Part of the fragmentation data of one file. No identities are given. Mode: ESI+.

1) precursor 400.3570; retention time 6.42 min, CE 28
small (<15%): 399.3438 | large (>50%): 400.3562

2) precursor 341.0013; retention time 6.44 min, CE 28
small (<15%): 178.9522,106.0369 | medium (15-50%): 176.9542 | large (>50%): 105.0335

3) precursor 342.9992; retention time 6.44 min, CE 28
small (<15%): 106.0368 | medium (15-50%): 178.9521 | large (>50%): 105.0335

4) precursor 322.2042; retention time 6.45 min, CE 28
small (<15%): 322.2040 | large (>50%): 140.0374

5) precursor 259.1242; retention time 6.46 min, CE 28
large (>50%): 259.1240

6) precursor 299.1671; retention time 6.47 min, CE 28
large (>50%): 299.1667,97.0107,137.0418

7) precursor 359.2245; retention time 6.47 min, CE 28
large (>50%): 359.2244,277.2153,95.0855,93.0700,81.0701

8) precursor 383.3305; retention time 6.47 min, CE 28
medium (15-50%): 161.1319 | large (>50%): 383.3300

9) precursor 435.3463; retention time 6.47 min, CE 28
medium (15-50%): 57.0339,89.0599,215.1795,109.1013,189.1630,343.1284,311.1393,251.1174 | large (>50%): 435.3460,93.0547,417.3355,132.0443,75.0443,399.3249

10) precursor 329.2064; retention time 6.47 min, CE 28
medium (15-50%): 146.1173 | large (>50%): 86.0966

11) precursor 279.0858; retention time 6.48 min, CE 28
medium (15-50%): 85.0286,97.0285 | large (>50%): 105.0335

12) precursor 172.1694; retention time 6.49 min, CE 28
large (>50%): 172.1693

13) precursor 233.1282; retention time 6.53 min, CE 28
medium (15-50%): 93.0367,191.1175 | large (>50%): 233.1279

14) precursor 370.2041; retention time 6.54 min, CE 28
medium (15-50%): 132.0111 | large (>50%): 370.2039,128.1431

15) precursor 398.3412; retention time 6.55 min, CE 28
small (<15%): 381.3144 | large (>50%): 398.3408

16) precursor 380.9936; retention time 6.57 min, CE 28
medium (15-50%): 381.2904 | large (>50%): 380.9933

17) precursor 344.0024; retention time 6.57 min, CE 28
small (<15%): 106.0368 | medium (15-50%): 178.9521 | large (>50%): 105.0335

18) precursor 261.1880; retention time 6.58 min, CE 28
large (>50%): 95.0855,109.1012,81.0701,261.1876,85.0650

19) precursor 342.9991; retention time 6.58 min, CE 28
small (<15%): 106.0368,342.9987,176.9542 | medium (15-50%): 178.9521 | large (>50%): 105.0335

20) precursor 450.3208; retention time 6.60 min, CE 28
medium (15-50%): 415.3027 | large (>50%): 414.2991

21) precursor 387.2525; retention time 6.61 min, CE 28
medium (15-50%): 311.1996 | large (>50%): 387.2519,369.2412

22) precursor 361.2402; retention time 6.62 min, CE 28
medium (15-50%): 95.0855,67.0545 | large (>50%): 279.2309,361.2390,81.0700

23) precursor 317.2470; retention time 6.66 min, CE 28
medium (15-50%): 149.1321 | large (>50%): 317.2465

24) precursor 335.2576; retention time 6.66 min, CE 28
large (>50%): 317.2465

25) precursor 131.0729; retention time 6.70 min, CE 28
large (>50%): 117.0571,131.0732

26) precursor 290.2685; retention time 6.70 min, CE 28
medium (15-50%): 242.2473 | large (>50%): 290.2681

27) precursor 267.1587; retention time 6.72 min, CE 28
large (>50%): 137.0595,267.1579

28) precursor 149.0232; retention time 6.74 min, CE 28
medium (15-50%): 149.0958 | large (>50%): 149.0231

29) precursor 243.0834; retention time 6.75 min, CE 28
medium (15-50%): 86.0965,146.1176 | large (>50%): 226.0806,243.0832

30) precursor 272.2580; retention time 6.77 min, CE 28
small (<15%): 58.0655 | medium (15-50%): 104.0706 | large (>50%): 272.2577

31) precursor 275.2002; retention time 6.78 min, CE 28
large (>50%): 158.0597,173.1323,275.1992,158.9765

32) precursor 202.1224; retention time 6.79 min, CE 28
medium (15-50%): 202.1220 | large (>50%): 146.0598

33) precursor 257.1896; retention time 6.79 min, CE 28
medium (15-50%): 199.1476 | large (>50%): 257.1894,121.1010

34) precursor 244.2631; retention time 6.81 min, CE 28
large (>50%): 244.2628

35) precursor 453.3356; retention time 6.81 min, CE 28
large (>50%): 453.3380

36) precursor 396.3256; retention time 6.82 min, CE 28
small (<15%): 395.3130 | large (>50%): 396.3252

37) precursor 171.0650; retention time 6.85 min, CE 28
large (>50%): 97.0285

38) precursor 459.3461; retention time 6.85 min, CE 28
small (<15%): 89.0599 | large (>50%): 459.3458

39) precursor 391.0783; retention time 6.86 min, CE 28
large (>50%): 391.0779

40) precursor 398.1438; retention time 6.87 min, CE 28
small (<15%): 157.0492 | large (>50%): 105.0335

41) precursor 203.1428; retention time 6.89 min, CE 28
large (>50%): 85.0650,57.0703,203.1419

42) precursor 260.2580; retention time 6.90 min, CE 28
medium (15-50%): 212.2366 | large (>50%): 260.2577

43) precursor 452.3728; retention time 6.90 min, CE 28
large (>50%): 417.3357,399.3240

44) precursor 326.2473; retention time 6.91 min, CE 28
small (<15%): 134.1044 | medium (15-50%): 326.2470 | large (>50%): 133.1010

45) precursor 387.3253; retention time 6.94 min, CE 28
large (>50%): 387.3250

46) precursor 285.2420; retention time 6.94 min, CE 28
large (>50%): 285.2413

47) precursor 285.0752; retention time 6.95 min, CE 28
large (>50%): 285.0751

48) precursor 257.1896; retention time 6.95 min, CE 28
large (>50%): 257.1890,121.1011

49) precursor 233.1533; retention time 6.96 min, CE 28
medium (15-50%): 205.1579 | large (>50%): 93.0367,233.1532

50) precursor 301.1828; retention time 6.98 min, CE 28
medium (15-50%): 169.1040 | large (>50%): 301.1824,283.1715

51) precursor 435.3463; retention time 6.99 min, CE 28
medium (15-50%): 57.0339,89.0597 | large (>50%): 93.0547,399.3252,417.3348,75.0443,201.1630,215.1789,132.0443,95.0855

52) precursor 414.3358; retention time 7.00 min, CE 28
small (<15%): 414.2713 | medium (15-50%): 413.2637 | large (>50%): 414.3354

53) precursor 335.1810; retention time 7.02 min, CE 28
medium (15-50%): 235.6206 | large (>50%): 234.6235,139.9875

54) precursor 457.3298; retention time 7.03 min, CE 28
small (<15%): 165.0906 | large (>50%): 457.3268

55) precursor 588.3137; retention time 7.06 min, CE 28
medium (15-50%): 588.3117 | large (>50%): 286.0679

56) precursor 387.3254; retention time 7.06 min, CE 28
large (>50%): 387.3249,331.1295

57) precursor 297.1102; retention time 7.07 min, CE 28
medium (15-50%): 174.9898 | large (>50%): 274.0944,275.0923,116.9720

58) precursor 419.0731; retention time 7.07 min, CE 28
large (>50%): 419.0726

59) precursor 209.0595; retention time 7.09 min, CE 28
large (>50%): 209.0592

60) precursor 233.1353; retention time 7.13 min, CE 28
medium (15-50%): 75.0263,91.0543 | large (>50%): 93.0367,233.1351

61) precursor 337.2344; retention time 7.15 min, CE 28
large (>50%): 337.2311

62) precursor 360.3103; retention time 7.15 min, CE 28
large (>50%): 297.2415

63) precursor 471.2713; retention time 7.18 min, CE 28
large (>50%): 299.2572
